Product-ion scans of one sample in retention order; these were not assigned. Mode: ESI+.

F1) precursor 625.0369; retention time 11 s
top (over 70%) at m/z 622.0286.
mid (10 to 30%) at m/z 540.0062 623.0317.
low (up to 10%) at m/z 477.9900 558.0164.

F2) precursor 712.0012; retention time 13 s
top (over 70%) at m/z 89.1070.
high (30 to 70%) at m/z 72.0818.
mid (10 to 30%) at m/z 709.0160.
low (up to 10%) at m/z 226.9536 644.0133 710.0190.

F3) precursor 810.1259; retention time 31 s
top (over 70%) at m/z 160.0760 189.1032.
high (30 to 70%) at m/z 622.0264.
mid (10 to 30%) at m/z 161.0787 190.1061.
low (up to 10%) at m/z 203.0541 365.1002 623.0247 644.0135.

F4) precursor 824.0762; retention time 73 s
top (over 70%) at m/z 622.0276.
high (30 to 70%) at m/z 188.0706 203.0529 644.0099.
mid (10 to 30%) at m/z 205.0987.
low (up to 10%) at m/z 189.0724 204.0546 623.0261 645.0114.

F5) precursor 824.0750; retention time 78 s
top (over 70%) at m/z 622.0284.
high (30 to 70%) at m/z 188.0711 203.0527.
mid (10 to 30%) at m/z 623.0323 644.0082.
low (up to 10%) at m/z 189.0755 205.1002 558.0192 621.9622 645.0073.

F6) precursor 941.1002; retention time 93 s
top (over 70%) at m/z 320.0783.
high (30 to 70%) at m/z 644.0121.
mid (10 to 30%) at m/z 321.0810.
low (up to 10%) at m/z 135.0047 322.0763 645.0080.

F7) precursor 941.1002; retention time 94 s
top (over 70%) at m/z 320.0797.
mid (10 to 30%) at m/z 321.0808 644.0105.
low (up to 10%) at m/z 135.0037 322.0734 645.0175.

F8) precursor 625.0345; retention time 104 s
top (over 70%) at m/z 622.0287.
mid (10 to 30%) at m/z 540.0065 623.0317.
low (up to 10%) at m/z 477.9900 558.0167.

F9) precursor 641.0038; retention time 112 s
top (over 70%) at m/z 602.0248.
high (30 to 70%) at m/z 603.0207.

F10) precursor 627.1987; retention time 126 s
top (over 70%) at m/z 624.0342.
mid (10 to 30%) at m/z 351.0865 542.0123 625.0363.
low (up to 10%) at m/z 333.0727 477.9901 540.0095 560.0285 622.0416 623.0299.

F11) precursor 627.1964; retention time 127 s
top (over 70%) at m/z 624.0331.
mid (10 to 30%) at m/z 351.0880 542.0111 625.0389.
low (up to 10%) at m/z 166.0867 240.0524 333.0782 395.9707 415.9745 623.0446.

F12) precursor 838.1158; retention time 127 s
top (over 70%) at m/z 622.0280.
mid (10 to 30%) at m/z 144.0812 217.0979 623.0275.
low (up to 10%) at m/z 218.0967 644.0156 693.1405.

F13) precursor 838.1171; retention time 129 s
top (over 70%) at m/z 622.0291.
mid (10 to 30%) at m/z 144.0811 217.0959 623.0361.
low (up to 10%) at m/z 361.0714 624.0401 644.0226.

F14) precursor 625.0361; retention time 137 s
top (over 70%) at m/z 622.0286.
mid (10 to 30%) at m/z 540.0063 623.0316.
low (up to 10%) at m/z 477.9898 558.0170.

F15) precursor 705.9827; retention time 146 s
top (over 70%) at m/z 644.0114.
high (30 to 70%) at m/z 705.9870.
mid (10 to 30%) at m/z 602.0258 645.0157.
low (up to 10%) at m/z 665.9651 685.9836.

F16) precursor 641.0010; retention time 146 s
top (over 70%) at m/z 602.0282.
high (30 to 70%) at m/z 300.9926.

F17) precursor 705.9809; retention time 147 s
top (over 70%) at m/z 644.0110.
high (30 to 70%) at m/z 705.9797.
mid (10 to 30%) at m/z 602.0198.
low (up to 10%) at m/z 622.0260 645.0135 646.0200.

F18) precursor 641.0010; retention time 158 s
top (over 70%) at m/z 602.0201.
mid (10 to 30%) at m/z 603.0483.

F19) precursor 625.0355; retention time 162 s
top (over 70%) at m/z 622.0287.
mid (10 to 30%) at m/z 540.0062 623.0315.
low (up to 10%) at m/z 477.9898 558.0169.

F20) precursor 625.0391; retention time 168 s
top (over 70%) at m/z 622.0291.
mid (10 to 30%) at m/z 540.0064 623.0316.
low (up to 10%) at m/z 477.9906 558.0170.

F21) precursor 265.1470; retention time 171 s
top (over 70%) at m/z 145.0287 177.0542.
mid (10 to 30%) at m/z 117.0350 147.0810 149.0595 178.0584.
low (up to 10%) at m/z 131.0018 146.0310 159.0804 175.0750.

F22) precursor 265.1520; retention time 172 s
top (over 70%) at m/z 145.0282 177.0545.
mid (10 to 30%) at m/z 117.0323 149.0601 178.0571.
low (up to 10%) at m/z 98.9765 120.0811 134.0350 146.0326 159.0799.

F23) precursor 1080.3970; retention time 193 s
top (over 70%) at m/z 382.1696.
high (30 to 70%) at m/z 236.1131.
mid (10 to 30%) at m/z 125.0592 203.0939 383.1695 1080.3927.
low (up to 10%) at m/z 135.0050 237.1185 384.1721.

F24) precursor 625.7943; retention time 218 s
top (over 70%) at m/z 623.0314.
high (30 to 70%) at m/z 622.0283.
mid (10 to 30%) at m/z 540.0064 624.0334.
low (up to 10%) at m/z 475.9937 477.9910 478.9923 541.0095 559.0203 615.7804.

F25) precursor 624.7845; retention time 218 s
top (over 70%) at m/z 622.0285.
mid (10 to 30%) at m/z 540.0060 623.0317.
low (up to 10%) at m/z 393.9707 477.9894 558.0167.

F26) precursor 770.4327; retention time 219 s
top (over 70%) at m/z 752.4218 754.4338.
high (30 to 70%) at m/z 753.4269 755.4388.
mid (10 to 30%) at m/z 590.3636 592.3806.
low (up to 10%) at m/z 576.2302 591.3709 672.7844 756.4434.

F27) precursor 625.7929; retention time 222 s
top (over 70%) at m/z 623.0320.
high (30 to 70%) at m/z 535.7608 616.7868 617.2883 622.0289.
mid (10 to 30%) at m/z 287.0556 536.2625 541.0085 617.7910 624.0339.

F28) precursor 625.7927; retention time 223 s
top (over 70%) at m/z 623.0316.
high (30 to 70%) at m/z 622.0296.
mid (10 to 30%) at m/z 540.0046 624.0350.
low (up to 10%) at m/z 475.9924 477.9911 535.7615 541.0096 616.7870 617.2878.

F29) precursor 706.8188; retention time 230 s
top (over 70%) at m/z 697.8118 698.3143.
high (30 to 70%) at m/z 157.0232 535.7626 698.8167.
mid (10 to 30%) at m/z 127.0400 145.0498 536.2667 616.7857 644.0133.

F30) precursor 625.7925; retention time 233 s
top (over 70%) at m/z 623.0320.
high (30 to 70%) at m/z 535.7617 616.7871 617.2885 622.0292.
mid (10 to 30%) at m/z 536.2622 540.0062 617.7912 624.0342.
low (up to 10%) at m/z 536.7628.

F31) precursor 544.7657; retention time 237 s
top (over 70%) at m/z 535.7598.
high (30 to 70%) at m/z 536.2628.
mid (10 to 30%) at m/z 536.7642.
low (up to 10%) at m/z 128.0719 457.2035 537.2706.

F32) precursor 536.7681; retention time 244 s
top (over 70%) at m/z 526.7551.
high (30 to 70%) at m/z 527.2591.
mid (10 to 30%) at m/z 527.7623 528.2635.
low (up to 10%) at m/z 84.0808 112.0780 457.2117 457.7124 460.7319 528.7677.

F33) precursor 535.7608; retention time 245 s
top (over 70%) at m/z 527.7624.
high (30 to 70%) at m/z 528.2644.
mid (10 to 30%) at m/z 526.7544 527.2587 528.7671.
low (up to 10%) at m/z 112.0766 120.0809 149.1349 461.7465 529.2684.

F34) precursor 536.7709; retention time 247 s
top (over 70%) at m/z 527.7626.
high (30 to 70%) at m/z 528.2649.
mid (10 to 30%) at m/z 528.7657.
low (up to 10%) at m/z 112.0751 526.7571 529.2668.

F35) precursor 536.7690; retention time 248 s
top (over 70%) at m/z 527.7631.
high (30 to 70%) at m/z 528.2649.
mid (10 to 30%) at m/z 112.0757 528.7661.
low (up to 10%) at m/z 529.2669.

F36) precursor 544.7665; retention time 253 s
top (over 70%) at m/z 535.7610.
high (30 to 70%) at m/z 457.2051 536.2625.
mid (10 to 30%) at m/z 161.1335 457.7054 536.7643.
low (up to 10%) at m/z 255.2109 458.2113 537.2618 544.7629.

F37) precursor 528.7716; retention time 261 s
top (over 70%) at m/z 528.7698.
mid (10 to 30%) at m/z 457.2059 457.7075 517.7508 518.7542 526.7586 527.2574.
low (up to 10%) at m/z 518.2553 519.7687 520.2758.

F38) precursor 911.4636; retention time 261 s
top (over 70%) at m/z 911.4528.
low (up to 10%) at m/z 135.0034 426.2831 894.4630.

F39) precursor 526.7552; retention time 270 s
top (over 70%) at m/z 526.7563.
low (up to 10%) at m/z 138.0657 140.1061 164.1089 171.0002 412.3206 460.7327.

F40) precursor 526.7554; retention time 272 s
top (over 70%) at m/z 526.7545.
low (up to 10%) at m/z 86.0976 164.1089 333.0610 355.0457 385.0504 518.7552.

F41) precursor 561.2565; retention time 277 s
top (over 70%) at m/z 528.7708.
high (30 to 70%) at m/z 423.0816 441.0923 529.2714.
mid (10 to 30%) at m/z 255.2117 363.0611 389.7051 471.2321 529.7761 536.7545.

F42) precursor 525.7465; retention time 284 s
top (over 70%) at m/z 525.7479.
low (up to 10%) at m/z 70.0654 136.0771 410.3166 411.3116 444.7196 445.2205 459.7264 460.2275 479.1358.

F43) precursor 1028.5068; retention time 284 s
top (over 70%) at m/z 1028.5056.
low (up to 10%) at m/z 643.9985.

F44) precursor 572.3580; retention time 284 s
top (over 70%) at m/z 572.3586.
low (up to 10%) at m/z 184.0754 410.3056.

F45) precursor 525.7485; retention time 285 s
top (over 70%) at m/z 525.7468.
low (up to 10%) at m/z 85.0251 274.0466 329.0833 347.1874 459.7213.

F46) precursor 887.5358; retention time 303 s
top (over 70%) at m/z 887.5321.
low (up to 10%) at m/z 86.0983 135.0014 243.1291 350.2195 403.2259 418.2505 515.2909 574.2766 574.7761.

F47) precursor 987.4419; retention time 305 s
top (over 70%) at m/z 987.4415.
low (up to 10%) at m/z 135.0033 502.2064.

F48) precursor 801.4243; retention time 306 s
top (over 70%) at m/z 801.4250.
high (30 to 70%) at m/z 799.4094.
low (up to 10%) at m/z 329.2465 644.0085.

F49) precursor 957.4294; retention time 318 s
top (over 70%) at m/z 957.4313.
low (up to 10%) at m/z 145.0498.

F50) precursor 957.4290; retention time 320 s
top (over 70%) at m/z 957.4345.
low (up to 10%) at m/z 135.0031.

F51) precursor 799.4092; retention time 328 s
top (over 70%) at m/z 799.4092.
low (up to 10%) at m/z 347.0972 509.1444 510.1499 653.3585.

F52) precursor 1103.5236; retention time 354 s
top (over 70%) at m/z 1103.5238.
low (up to 10%) at m/z 1101.5360.

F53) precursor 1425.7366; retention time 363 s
top (over 70%) at m/z 1425.7419.
low (up to 10%) at m/z 135.0041 363.0877 1085.6560 1086.6296.

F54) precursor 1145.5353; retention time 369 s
top (over 70%) at m/z 1145.5359.

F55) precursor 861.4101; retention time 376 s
top (over 70%) at m/z 861.4090.
low (up to 10%) at m/z 239.1584 439.1883 605.5525 699.3617.

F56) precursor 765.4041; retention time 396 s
top (over 70%) at m/z 765.4026.
low (up to 10%) at m/z 493.1609 619.3391 620.3561.

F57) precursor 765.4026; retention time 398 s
top (over 70%) at m/z 765.4016.
low (up to 10%) at m/z 226.9552 493.1492 619.3408.

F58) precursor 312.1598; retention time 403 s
top (over 70%) at m/z 169.0650.
high (30 to 70%) at m/z 141.0706 227.0717.
mid (10 to 30%) at m/z 131.0494 170.0691 197.0580 199.0788.
low (up to 10%) at m/z 112.0769 135.0431 142.0736.

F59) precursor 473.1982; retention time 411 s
top (over 70%) at m/z 337.2738.
high (30 to 70%) at m/z 306.2807.
mid (10 to 30%) at m/z 109.1020 263.2363 473.1971.
low (up to 10%) at m/z 81.0712 98.9835 123.1157 155.0124 455.1850.

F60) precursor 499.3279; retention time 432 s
top (over 70%) at m/z 184.0730.
high (30 to 70%) at m/z 459.2467.
mid (10 to 30%) at m/z 104.1078 125.0005 339.2883.
low (up to 10%) at m/z 86.0963 195.0030 313.2780 441.2280 460.2508.

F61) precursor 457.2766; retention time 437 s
top (over 70%) at m/z 457.2772.
low (up to 10%) at m/z 95.0871 120.9679 176.9924 195.0052 313.1610 337.2766 338.2772 339.2847 377.2752.

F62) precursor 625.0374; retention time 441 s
top (over 70%) at m/z 622.0292.
mid (10 to 30%) at m/z 540.0068 623.0325.
low (up to 10%) at m/z 477.9898 558.0176.

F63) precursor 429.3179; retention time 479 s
top (over 70%) at m/z 429.3188.
mid (10 to 30%) at m/z 311.3019.
low (up to 10%) at m/z 90.9791.

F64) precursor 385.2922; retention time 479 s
top (over 70%) at m/z 385.2934.
mid (10 to 30%) at m/z 324.3297.
low (up to 10%) at m/z 297.2784 324.2519.

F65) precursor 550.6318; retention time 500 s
top (over 70%) at m/z 550.6288.
low (up to 10%) at m/z 104.1078 184.0756.

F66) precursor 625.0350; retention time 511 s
top (over 70%) at m/z 622.0289.
mid (10 to 30%) at m/z 540.0064 623.0319.
low (up to 10%) at m/z 477.9900 558.0175.

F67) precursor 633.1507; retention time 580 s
top (over 70%) at m/z 633.1520.
low (up to 10%) at m/z 73.0476 123.0413 263.2019 311.2969 329.1633 357.0722.

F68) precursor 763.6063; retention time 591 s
top (over 70%) at m/z 184.0738 393.2984.
high (30 to 70%) at m/z 394.3021.
low (up to 10%) at m/z 124.9990 185.0746 395.3088 760.5838.

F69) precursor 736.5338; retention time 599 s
top (over 70%) at m/z 736.5341.
low (up to 10%) at m/z 184.0738 184.8893 282.2819 284.8151 433.2183 718.5220.

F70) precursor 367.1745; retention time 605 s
top (over 70%) at m/z 123.0425 184.8896.
high (30 to 70%) at m/z 165.0520 193.0841 237.1082 365.1592 365.1927 365.2616 367.1756.

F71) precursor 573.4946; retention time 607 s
top (over 70%) at m/z 573.4954.
mid (10 to 30%) at m/z 571.4711.
low (up to 10%) at m/z 123.0442 163.0741.

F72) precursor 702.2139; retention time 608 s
top (over 70%) at m/z 355.0697.
high (30 to 70%) at m/z 223.0641 299.0612.
mid (10 to 30%) at m/z 281.0526 285.0112 341.0189 356.0717 359.0293 371.1030 429.0871.

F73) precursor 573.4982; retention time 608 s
top (over 70%) at m/z 573.4961.
low (up to 10%) at m/z 123.0435 181.0856 184.8876 571.4254.

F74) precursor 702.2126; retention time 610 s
top (over 70%) at m/z 355.0703.
high (30 to 70%) at m/z 223.0648 285.0073 299.0596 356.0727 359.0283.
mid (10 to 30%) at m/z 225.0413 341.0218 371.1034 429.0872.

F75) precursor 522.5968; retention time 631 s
top (over 70%) at m/z 522.5988.
low (up to 10%) at m/z 123.0406 137.0605 184.0744 223.0924 263.1276 270.3181 298.3445 311.1439 461.2609.

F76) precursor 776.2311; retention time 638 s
top (over 70%) at m/z 355.0695.
high (30 to 70%) at m/z 299.0637 356.0708 359.0284 371.1016.
mid (10 to 30%) at m/z 223.0646 281.0514 285.0108 341.0170 429.0891.

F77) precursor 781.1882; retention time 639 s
top (over 70%) at m/z 781.1858.
mid (10 to 30%) at m/z 355.0708.
low (up to 10%) at m/z 123.0411 184.0717 225.0432 299.0598 301.0622 356.0707 357.0668 360.0276.

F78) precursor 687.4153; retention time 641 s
top (over 70%) at m/z 687.4172.
high (30 to 70%) at m/z 685.4331.
low (up to 10%) at m/z 181.0844 190.9022 341.1524 381.1833 628.5309 684.4620 685.5711.

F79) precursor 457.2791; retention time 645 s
top (over 70%) at m/z 457.2761.
mid (10 to 30%) at m/z 123.0416 181.0842.
low (up to 10%) at m/z 209.0763 267.1227 270.3161 373.2757 455.2725.

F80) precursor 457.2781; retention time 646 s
top (over 70%) at m/z 457.2802.
mid (10 to 30%) at m/z 123.0451.
low (up to 10%) at m/z 111.0826 181.0831 183.0629 209.0793 237.1056 267.1176 291.0886 455.3425.

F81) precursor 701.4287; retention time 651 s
top (over 70%) at m/z 701.4305.
mid (10 to 30%) at m/z 197.0793 355.0743.
low (up to 10%) at m/z 123.0401 193.0811 209.0818 329.1589 603.5297 698.9813 699.5227.

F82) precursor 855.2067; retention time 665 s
top (over 70%) at m/z 855.2036.
high (30 to 70%) at m/z 355.0704.
mid (10 to 30%) at m/z 356.0711 357.0688 373.1023.
low (up to 10%) at m/z 223.0621 299.0644 359.0273 371.1038 372.1001.

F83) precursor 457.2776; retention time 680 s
top (over 70%) at m/z 457.2768.
mid (10 to 30%) at m/z 123.0407 181.0830 209.0788.
low (up to 10%) at m/z 193.0847 195.0995 207.1019 211.0934 223.0924 455.2386.

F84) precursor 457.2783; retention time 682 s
top (over 70%) at m/z 457.2773.
low (up to 10%) at m/z 123.0397 165.0574 195.1036 209.0763 223.0921 237.1098 255.1202 397.1770 455.3098.

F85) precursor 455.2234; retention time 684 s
top (over 70%) at m/z 123.0419 209.0794.
high (30 to 70%) at m/z 121.0607 177.0884 181.0840 197.0761 235.1290 237.1112 367.2205 453.2421.

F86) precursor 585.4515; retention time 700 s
top (over 70%) at m/z 585.4473.
low (up to 10%) at m/z 123.0422 181.0836 197.0770 221.1187 251.1193 333.1671 557.9999 583.2811 583.3599.

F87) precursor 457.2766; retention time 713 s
top (over 70%) at m/z 457.2775.
low (up to 10%) at m/z 93.0745 137.0558 179.0662 181.0813 197.0767 253.1066 255.1222 455.2220 455.3400.

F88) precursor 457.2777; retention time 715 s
top (over 70%) at m/z 457.2776.
low (up to 10%) at m/z 123.0409 181.0839 195.0995 197.0731 237.1104 267.1212 295.1464 311.1501 455.2228.

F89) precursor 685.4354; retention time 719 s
top (over 70%) at m/z 685.4357.

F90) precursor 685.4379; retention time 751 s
top (over 70%) at m/z 685.4349.
low (up to 10%) at m/z 181.0849 195.0956 209.0777 223.0966 353.1916 367.1705 399.2024 683.3437 683.4344.

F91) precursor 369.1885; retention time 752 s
top (over 70%) at m/z 183.0622 237.1098 367.2061.
high (30 to 70%) at m/z 121.0627 179.1060 181.0831 209.0770 223.0929 367.1731 369.1843.

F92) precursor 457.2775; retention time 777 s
top (over 70%) at m/z 457.2775.
low (up to 10%) at m/z 138.0645 181.0861 183.0624 197.0777 217.0781 221.1152 251.1279 455.2241 455.2655.

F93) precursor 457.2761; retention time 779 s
top (over 70%) at m/z 457.2794.
low (up to 10%) at m/z 123.0428 137.0568 183.0606 195.0994 197.0818 209.0768 237.1085 267.1217 455.2814.

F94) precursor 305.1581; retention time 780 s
top (over 70%) at m/z 305.1578.
mid (10 to 30%) at m/z 303.1421.
low (up to 10%) at m/z 167.9927.

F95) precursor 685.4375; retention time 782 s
top (over 70%) at m/z 685.4355.
mid (10 to 30%) at m/z 123.0411 181.0859 683.4339.
low (up to 10%) at m/z 137.0585 158.9655 211.0923 251.1210 269.1374 385.1895.

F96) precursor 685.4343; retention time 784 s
top (over 70%) at m/z 685.4343.
mid (10 to 30%) at m/z 123.0398 181.0862 683.4316.
low (up to 10%) at m/z 137.0578 197.0799 237.1089 283.1175 355.2177 683.6375.

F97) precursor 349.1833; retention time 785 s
top (over 70%) at m/z 349.1822.
mid (10 to 30%) at m/z 347.1676.
low (up to 10%) at m/z 123.0439 179.0695 193.0863 209.0786 235.0972 247.1334 291.1569 293.1393.

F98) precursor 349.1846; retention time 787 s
top (over 70%) at m/z 349.1842.
mid (10 to 30%) at m/z 347.1692.
low (up to 10%) at m/z 184.8862 291.1194 293.1365 347.1353.

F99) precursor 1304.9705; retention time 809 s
top (over 70%) at m/z 701.9626.
high (30 to 70%) at m/z 703.9576.
mid (10 to 30%) at m/z 683.9564 702.9637 711.9598 1304.9742.
low (up to 10%) at m/z 622.0331 685.9608 704.9692 713.9539.

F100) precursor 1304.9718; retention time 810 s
top (over 70%) at m/z 701.9606.
high (30 to 70%) at m/z 703.9615.
mid (10 to 30%) at m/z 683.9486 702.9656 711.9550 1304.9735.
low (up to 10%) at m/z 685.9514 704.9589 712.9636 713.9525.

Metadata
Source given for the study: food metagenome
Acquired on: maXis
Extract: ethanol
Method: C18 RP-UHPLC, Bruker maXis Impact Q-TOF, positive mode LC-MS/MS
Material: food and beverage
Dataset: Global Foodomics dataset 3500
